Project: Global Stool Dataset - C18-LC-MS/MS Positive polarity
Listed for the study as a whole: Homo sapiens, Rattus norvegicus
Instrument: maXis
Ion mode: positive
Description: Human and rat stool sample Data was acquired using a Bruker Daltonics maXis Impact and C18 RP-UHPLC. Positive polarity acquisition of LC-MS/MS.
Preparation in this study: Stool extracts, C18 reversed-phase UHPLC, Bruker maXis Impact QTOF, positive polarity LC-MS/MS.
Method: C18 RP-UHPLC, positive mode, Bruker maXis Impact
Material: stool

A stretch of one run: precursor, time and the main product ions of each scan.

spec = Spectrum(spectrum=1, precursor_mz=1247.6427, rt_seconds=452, peak_mz=[180.1007,365.1177,472.1894,649.2750,649.3480,650.2837,651.2816,652.2836,653.2853,654.2864], intensity=[5,6,7,9,3,11,100,41,17,4])

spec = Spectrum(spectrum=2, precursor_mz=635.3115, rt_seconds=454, peak_mz=[180.1022,331.1306,345.1441,349.1437,350.1485,367.1497,456.2125,462.3130,510.2241,635.3127], intensity=[60,92,100,84,38,62,36,42,83,37])

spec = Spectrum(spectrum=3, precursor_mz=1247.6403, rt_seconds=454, peak_mz=[526.1964,595.3522,619.3491,630.2386,649.2796,650.2870,651.2835,652.2864,653.2889,820.4182], intensity=[7,5,7,5,12,9,100,51,12,5])

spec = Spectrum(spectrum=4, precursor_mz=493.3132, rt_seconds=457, peak_mz=[121.1024,145.0996,147.1150,149.0948,180.1034,201.1640,213.1285,253.1402,263.1591,493.3177], intensity=[35,32,39,38,33,30,49,31,42,100])

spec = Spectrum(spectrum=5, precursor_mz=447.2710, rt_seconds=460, peak_mz=[119.0836,149.1321,151.0745,160.0739,163.1484,180.1034,197.1309,227.1783,285.1841,447.2664], intensity=[29,31,29,45,42,75,31,28,29,100])

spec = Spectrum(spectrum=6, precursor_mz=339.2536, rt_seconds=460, peak_mz=[138.0925,171.1169,180.1010,181.1014,206.0474,207.0530,224.0581,242.0676,331.1361,337.2326], intensity=[22,16,100,28,61,16,46,41,19,17])

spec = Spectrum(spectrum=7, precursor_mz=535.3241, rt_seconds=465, peak_mz=[121.0631,126.0893,180.1015,277.1363,297.1695,297.2272,325.0870,325.1909,533.3076,535.3190], intensity=[19,21,19,32,27,20,19,19,57,100])

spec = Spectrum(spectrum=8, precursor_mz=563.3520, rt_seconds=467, peak_mz=[126.0904,140.0670,180.1031,201.1657,207.0525,257.1657,305.1338,519.3020,561.3401,563.3551], intensity=[31,34,33,26,28,30,33,27,52,100])

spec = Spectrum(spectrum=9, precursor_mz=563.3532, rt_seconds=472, peak_mz=[144.0750,168.0989,180.0999,257.1624,297.1692,298.1656,299.1816,413.2578,561.3373,563.3496], intensity=[27,27,35,30,23,29,30,22,68,100])

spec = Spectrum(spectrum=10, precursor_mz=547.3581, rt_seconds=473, peak_mz=[150.0894,207.0963,257.1653,301.1521,307.1887,308.1919,325.2160,417.3026,545.3434,547.3561], intensity=[20,19,36,26,19,20,21,20,42,100])

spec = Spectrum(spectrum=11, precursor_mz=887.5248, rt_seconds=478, peak_mz=[180.1005,293.1888,303.1680,305.1855,430.2677,431.2740,470.2625,471.2682,595.3458,596.3489], intensity=[89,21,31,72,100,28,59,19,83,40])

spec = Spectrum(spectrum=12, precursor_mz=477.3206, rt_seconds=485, peak_mz=[130.0693,133.0973,149.0982,157.0990,161.1310,165.0900,202.1365,233.1580,245.1509,475.3331], intensity=[17,18,35,19,23,100,18,18,19,19])

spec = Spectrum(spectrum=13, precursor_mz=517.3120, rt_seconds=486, peak_mz=[105.0721,147.1161,159.1131,219.1396,263.1647,278.2220,501.3366,515.2932,515.3432,517.3132], intensity=[16,19,20,18,33,15,20,33,28,100])

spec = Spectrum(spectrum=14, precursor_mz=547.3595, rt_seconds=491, peak_mz=[109.0633,135.1118,180.1037,218.1284,261.1437,279.1686,281.1747,309.2012,545.3459,547.3563], intensity=[25,35,40,24,29,25,42,26,48,100])

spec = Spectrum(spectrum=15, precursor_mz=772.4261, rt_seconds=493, peak_mz=[180.1010,301.1551,302.1561,303.1591,337.2315,359.1972,480.2505,481.2509,484.2787,485.2807], intensity=[27,100,29,10,10,14,79,35,14,17])

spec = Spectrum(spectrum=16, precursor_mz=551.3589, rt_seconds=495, peak_mz=[124.0744,136.1111,137.1147,180.1013,181.1033,259.1797,260.1844,301.1883,426.2718,549.3746], intensity=[7,76,7,100,14,35,7,11,9,9])

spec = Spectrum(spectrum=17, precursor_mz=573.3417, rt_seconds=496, peak_mz=[148.0737,168.0995,183.1176,202.0836,281.1623,315.1672,316.1709,327.1677,571.3474,573.3391], intensity=[26,38,29,83,23,100,21,51,28,48])

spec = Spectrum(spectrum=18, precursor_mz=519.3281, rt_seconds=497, peak_mz=[180.1017,195.1358,229.1329,263.1621,264.1664,279.1552,305.2537,309.2047,517.3152,519.3273], intensity=[11,11,40,27,14,17,12,10,39,100])

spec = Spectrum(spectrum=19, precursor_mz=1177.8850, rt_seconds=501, peak_mz=[339.2673,357.2782,358.2809,359.2831,375.2883,376.2910,393.2976,767.5820,785.5919,786.5952], intensity=[9,100,27,3,20,6,2,3,8,7])

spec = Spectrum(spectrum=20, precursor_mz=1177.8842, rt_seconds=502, peak_mz=[229.1932,339.2664,357.2778,358.2792,359.2857,375.2878,376.2950,393.2981,785.5906,786.5905], intensity=[5,10,100,36,5,20,10,5,10,4])

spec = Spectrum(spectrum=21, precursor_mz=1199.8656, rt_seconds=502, peak_mz=[133.0830,265.1628,413.2650,414.2713,415.2817,416.2839,433.2864,434.3058,807.5704,808.5806], intensity=[6,4,37,11,100,21,13,4,20,11])

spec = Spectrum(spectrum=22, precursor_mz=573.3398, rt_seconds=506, peak_mz=[146.0580,148.0706,202.0826,203.0880,281.1588,315.1653,316.1705,327.1654,448.2599,573.3393], intensity=[31,20,100,27,29,97,23,68,17,32])

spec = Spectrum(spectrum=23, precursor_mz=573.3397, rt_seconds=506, peak_mz=[146.0560,148.0739,199.1490,202.0822,203.0893,281.1585,315.1674,316.1688,327.1672,573.3391], intensity=[22,26,15,100,16,17,67,17,24,36])

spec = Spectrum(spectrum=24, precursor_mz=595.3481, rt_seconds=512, peak_mz=[143.0841,166.0899,168.1005,180.1012,181.1001,345.1773,470.2679,576.3322,593.4033,595.3431], intensity=[27,31,25,100,37,69,58,28,70,53])

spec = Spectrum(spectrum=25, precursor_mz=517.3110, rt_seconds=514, peak_mz=[159.1149,209.1223,261.1490,263.1597,279.1561,297.1617,515.2883,515.3197,515.3585,517.3110], intensity=[64,35,40,34,37,36,64,55,45,100])

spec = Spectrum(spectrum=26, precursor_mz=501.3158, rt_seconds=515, peak_mz=[135.1140,136.1164,145.0978,187.1491,216.1804,239.1598,301.1899,315.2255,499.3302,501.3228], intensity=[32,20,23,20,24,24,22,21,33,100])

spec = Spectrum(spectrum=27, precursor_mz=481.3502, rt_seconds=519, peak_mz=[115.0428,149.0961,163.1469,165.0899,173.1340,181.1229,185.1292,217.1536,333.2460,479.3302], intensity=[58,96,60,100,77,53,52,53,61,60])

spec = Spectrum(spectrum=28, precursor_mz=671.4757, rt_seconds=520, peak_mz=[339.2482,353.1989,355.2137,356.2177,359.1964,373.2241,374.2326,375.2259,391.2379,671.4756], intensity=[22,8,38,17,8,100,17,7,28,25])

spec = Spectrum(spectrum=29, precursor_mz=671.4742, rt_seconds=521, peak_mz=[180.1008,339.2472,355.2146,356.2149,373.2253,374.2281,375.2336,391.2354,392.2313,671.4734], intensity=[15,19,60,24,100,22,15,26,16,22])

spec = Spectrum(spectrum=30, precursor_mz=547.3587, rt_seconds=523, peak_mz=[145.1039,180.1027,373.2228,513.3727,527.3343,529.3583,531.3592,544.3258,545.3409,547.3604], intensity=[22,29,20,21,27,25,25,26,97,100])

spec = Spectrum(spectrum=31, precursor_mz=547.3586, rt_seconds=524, peak_mz=[99.0812,111.1184,168.1005,187.1486,221.1548,277.1356,279.1504,291.1814,545.3389,547.3603], intensity=[20,15,28,15,19,15,20,18,67,100])

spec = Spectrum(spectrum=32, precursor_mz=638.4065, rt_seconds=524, peak_mz=[134.0591,152.0707,168.1039,177.0944,223.1712,227.1400,311.2282,373.2193,469.3417,601.3940], intensity=[97,100,18,14,17,18,15,28,19,18])

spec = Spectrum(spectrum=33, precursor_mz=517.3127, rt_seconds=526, peak_mz=[125.0583,137.0574,163.1145,191.1036,224.1675,261.1477,295.1484,515.3005,515.3396,517.3155], intensity=[28,28,29,31,26,28,29,49,48,100])

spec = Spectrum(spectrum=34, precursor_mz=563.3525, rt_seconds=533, peak_mz=[135.1141,180.0996,203.1409,255.2112,261.1389,277.1440,287.1348,341.1920,561.3360,563.3505], intensity=[17,23,20,20,18,18,19,18,43,100])

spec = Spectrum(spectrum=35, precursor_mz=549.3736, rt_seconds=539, peak_mz=[161.1304,263.1603,281.1685,283.1858,291.1901,327.2254,422.7734,467.3525,547.3554,549.3694], intensity=[22,32,19,19,20,19,18,21,95,100])

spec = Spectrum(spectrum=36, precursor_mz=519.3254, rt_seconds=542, peak_mz=[163.1465,203.1458,261.1459,295.1439,297.1667,325.2038,359.2509,501.2961,517.3181,519.3260], intensity=[32,27,31,40,44,30,27,27,34,100])

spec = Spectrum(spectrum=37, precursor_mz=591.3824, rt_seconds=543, peak_mz=[167.1075,261.1552,301.1515,311.1169,343.1652,344.1803,367.1971,470.2670,589.3644,591.3829], intensity=[47,35,43,42,51,34,34,75,48,100])

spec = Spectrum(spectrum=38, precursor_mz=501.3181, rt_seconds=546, peak_mz=[109.0978,119.0894,141.1270,149.0950,219.1368,263.1635,483.3100,499.3225,499.3745,501.3193], intensity=[14,14,12,15,15,12,18,28,12,100])

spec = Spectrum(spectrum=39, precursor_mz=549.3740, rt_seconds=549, peak_mz=[109.0986,135.1118,157.0999,203.1766,263.1562,290.2048,515.3699,546.3621,547.3600,549.3691], intensity=[34,31,21,22,24,23,25,26,100,65])

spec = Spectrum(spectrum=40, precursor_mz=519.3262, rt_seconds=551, peak_mz=[159.1170,161.1275,187.1429,231.1704,261.1484,263.1599,295.1473,304.1607,517.3110,519.3258], intensity=[26,26,25,22,22,35,34,22,100,56])

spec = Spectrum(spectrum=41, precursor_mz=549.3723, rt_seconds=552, peak_mz=[157.0983,163.1108,184.0720,192.1815,215.1763,259.1736,267.1755,281.1753,547.3563,549.3741], intensity=[18,20,21,15,17,23,19,21,100,79])

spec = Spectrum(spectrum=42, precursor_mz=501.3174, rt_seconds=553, peak_mz=[149.0938,223.1745,251.1956,261.1549,349.0672,359.2455,469.3614,499.3070,499.3620,501.3187], intensity=[18,17,17,13,14,19,18,19,35,100])

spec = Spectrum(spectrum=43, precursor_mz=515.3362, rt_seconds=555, peak_mz=[163.1111,163.1476,175.1516,201.1262,279.2258,343.2630,497.3232,498.3221,513.3583,515.3298], intensity=[13,16,14,13,19,13,28,29,19,100])

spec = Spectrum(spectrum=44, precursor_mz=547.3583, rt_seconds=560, peak_mz=[137.0621,165.0666,237.2199,253.1368,261.1396,262.1517,277.2154,281.1674,545.3419,547.3573], intensity=[26,24,40,26,27,28,28,24,94,100])

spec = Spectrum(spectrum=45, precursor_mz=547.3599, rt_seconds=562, peak_mz=[125.0590,203.1410,211.0962,251.1952,289.1758,323.1745,491.3808,527.3534,545.3450,547.3598], intensity=[19,18,14,28,18,20,14,14,39,100])

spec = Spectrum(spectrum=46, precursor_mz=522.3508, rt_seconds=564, peak_mz=[95.0821,104.1083,113.0601,145.0659,184.0722,255.1685,297.1706,339.2784,519.3358,522.3585], intensity=[32,50,34,29,100,28,40,35,37,46])

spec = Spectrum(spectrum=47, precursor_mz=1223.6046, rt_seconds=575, peak_mz=[133.0858,180.1030,616.3134,631.2794,632.2828,647.2667,649.2931,650.2947,651.2939,1223.6071], intensity=[8,8,7,35,19,7,100,48,9,60])

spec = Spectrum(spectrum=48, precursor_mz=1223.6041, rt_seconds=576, peak_mz=[345.1131,615.3193,629.2613,631.2799,632.2794,647.2573,649.2891,650.2960,651.2889,1223.6055], intensity=[9,13,7,39,14,15,100,31,12,49])

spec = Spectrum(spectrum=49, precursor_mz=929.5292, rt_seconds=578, peak_mz=[355.2132,363.1224,629.2737,631.2805,632.2834,633.2939,648.2731,649.2919,650.2928,651.2943], intensity=[8,7,11,48,24,11,8,100,58,12])

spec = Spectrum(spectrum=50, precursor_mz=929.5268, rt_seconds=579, peak_mz=[339.0927,345.1138,363.1213,507.1935,631.2803,632.2859,633.2975,649.2890,650.2913,651.2958], intensity=[9,12,8,8,24,11,8,100,33,10])

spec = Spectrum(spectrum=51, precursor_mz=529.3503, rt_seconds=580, peak_mz=[131.0849,151.1091,177.1607,180.0999,187.1522,189.1647,251.2072,301.1683,527.3305,529.3513], intensity=[21,17,21,20,26,22,18,18,29,100])

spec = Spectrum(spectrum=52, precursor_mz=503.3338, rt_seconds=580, peak_mz=[149.0974,179.0681,281.1750,335.2106,339.2001,442.1640,483.3493,501.3161,501.3502,503.3329], intensity=[19,19,15,14,17,15,16,63,32,100])

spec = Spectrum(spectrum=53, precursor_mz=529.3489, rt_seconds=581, peak_mz=[109.1015,135.1154,137.0932,149.1315,185.0975,185.1345,203.1424,278.1461,287.2463,529.3503], intensity=[15,20,15,16,17,15,19,21,14,100])

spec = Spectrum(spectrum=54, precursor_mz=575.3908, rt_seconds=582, peak_mz=[149.0942,153.0481,281.1715,293.2102,317.2074,335.2156,351.1790,415.2556,573.3766,575.3951], intensity=[16,12,18,15,18,13,13,12,44,100])

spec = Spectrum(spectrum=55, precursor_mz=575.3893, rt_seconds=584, peak_mz=[152.0881,263.1591,265.1830,273.1596,279.2346,293.2056,337.2354,470.2887,573.3751,575.3876], intensity=[15,15,19,18,15,19,15,16,84,100])

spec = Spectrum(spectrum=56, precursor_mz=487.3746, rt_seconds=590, peak_mz=[109.1028,211.1448,235.0125,335.1950,359.2473,365.1393,401.1651,419.1653,485.3284,487.3730], intensity=[11,9,11,13,8,10,10,12,10,100])

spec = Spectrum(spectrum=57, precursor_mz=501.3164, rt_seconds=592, peak_mz=[223.1671,257.1490,263.1624,279.1562,291.2285,415.2544,433.2570,451.2771,499.3350,501.3172], intensity=[41,25,29,26,32,28,26,56,33,100])

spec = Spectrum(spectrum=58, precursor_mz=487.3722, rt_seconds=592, peak_mz=[55.0530,95.0473,131.0828,281.1809,301.1505,306.8047,364.1640,403.1559,485.3291,487.3733], intensity=[9,7,15,12,11,8,8,8,9,100])

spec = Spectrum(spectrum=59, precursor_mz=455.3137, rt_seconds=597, peak_mz=[97.0642,124.0874,135.1172,145.0990,149.0951,161.1306,187.1476,241.1972,453.2946,455.3143], intensity=[14,9,10,11,9,16,10,10,10,100])

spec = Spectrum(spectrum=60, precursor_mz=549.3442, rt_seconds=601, peak_mz=[180.1016,229.1698,257.1649,258.1678,259.1698,547.3597], intensity=[18,6,100,22,2,2])
